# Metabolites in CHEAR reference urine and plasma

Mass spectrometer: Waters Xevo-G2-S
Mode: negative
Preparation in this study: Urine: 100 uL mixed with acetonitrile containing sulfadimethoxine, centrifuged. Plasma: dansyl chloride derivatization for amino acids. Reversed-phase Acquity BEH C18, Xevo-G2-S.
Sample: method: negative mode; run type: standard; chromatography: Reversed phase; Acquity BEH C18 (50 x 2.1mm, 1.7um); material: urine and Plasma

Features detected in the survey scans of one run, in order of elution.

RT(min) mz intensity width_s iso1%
6.39 588.683 1.6e3 28 -
6.39 324.835 1.4e3 18 -
6.41 628.728 3.8e3 18 -
6.41 298.829 3.1e3 8 -
6.41 408.801 3.0e3 13 -
6.41 136.983 1.5e3 19 -
6.41 138.908 1.4e3 30 -
6.43 408.779 3.3e3 13 -
6.43 182.898 3.1e3 28 -
6.43 240.907 2.2e3 6 -
6.43 154.977 1.7e3 12 -
6.44 586.687 2.1e3 12 -
6.44 386.847 1.7e3 19 -
6.44 298.991 1.6e3 10 -
6.44 628.744 1.5e3 9 -
6.44 626.714 1.5e3 11 -
6.44 772.604 1.5e3 7 -
6.46 442.756 2.4e3 11 -
6.46 732.625 2.1e3 8 -
6.46 152.977 1.4e3 14 -
6.48 442.749 3.7e3 13 -
6.48 483.801 3.2e3 8 -
6.48 296.817 3.1e3 4 -
6.48 488.772 3.0e3 6 -
6.48 147.940 2.7e3 19 -
6.48 308.999 1.7e3 18 -
6.48 880.553 1.7e3 11 -
6.48 268.987 1.6e3 12 -
6.48 264.872 1.6e3 18 -
6.49 622.705 3.7e3 10 -
6.49 476.783 3.2e3 8 -
6.49 144.943 2.8e3 26 -
6.49 374.902 2.3e3 10 -
6.49 476.761 2.1e3 8 -
6.49 698.640 1.9e3 10 -
6.49 768.648 1.8e3 7 -
6.49 373.002 1.7e3 14 -
6.49 242.988 1.6e3 5 -
6.49 706.593 1.5e3 11 -
6.49 320.999 1.4e3 13 -
6.51 218.990 1.7e3 10 -
6.51 702.633 1.6e3 14 -
6.53 308.871 2.9e3 7 -
6.53 472.760 2.2e3 13 -
6.53 734.612 2.0e3 19 -
6.53 300.992 1.8e3 10 -
6.53 772.573 1.7e3 8 -
6.53 310.866 1.6e3 7 -
6.53 768.637 1.6e3 5 -
6.53 732.615 1.5e3 9 -
6.53 192.991 1.5e3 13 -
6.53 190.896 1.5e3 6 -
6.53 410.794 1.4e3 14 -
6.53 586.702 1.4e3 7 -
6.55 136.910 3.7e3 30 -
6.55 294.866 1.5e3 8 -
6.57 486.765 3.8e3 14 -
6.57 350.997 1.9e3 19 -
6.57 562.667 1.8e3 9 53
6.57 488.780 1.8e3 6 -
6.57 880.542 1.5e3 10 -
6.57 298.837 1.5e3 6 -
6.58 483.784 2.7e3 6 -
6.58 702.665 2.4e3 18 -
6.58 184.961 2.3e3 11 -
6.58 494.717 1.8e3 7 -
6.60 488.747 3.2e3 8 -
6.60 230.952 1.9e3 10 -
6.60 394.790 1.4e3 9 -
6.62 296.817 2.7e3 7 -
6.62 240.913 2.5e3 25 -
6.62 558.708 2.4e3 9 -
6.62 318.986 1.7e3 7 -
6.62 197.892 1.6e3 21 -
6.62 562.715 1.6e3 9 -
6.62 344.851 1.6e3 11 -
6.62 256.955 1.5e3 16 -
6.62 240.993 1.4e3 7 -
6.62 235.927 1.4e3 12 -
6.63 480.799 3.1e3 11 -
6.63 340.864 2.0e3 15 -
6.63 230.979 1.8e3 17 -
6.63 418.999 1.6e3 10 -
6.63 247.000 1.5e3 19 -
6.65 191.933 2.9e3 14 -
6.65 499.009 1.6e3 5 -
6.65 390.992 1.6e3 4 -
6.65 368.994 1.5e3 16 -
6.65 349.004 1.4e3 9 -
6.67 476.772 3.4e3 5 -
6.67 442.746 2.5e3 18 -
6.67 358.993 1.6e3 20 -
6.67 314.987 1.4e3 14 -
6.67 401.008 1.4e3 12 -
6.68 206.966 3.1e3 11 -
6.68 562.685 2.6e3 11 -
6.68 488.730 1.4e3 13 -
6.70 258.993 1.6e3 5 -
6.70 218.928 1.5e3 9 -
6.70 236.990 1.5e3 4 -
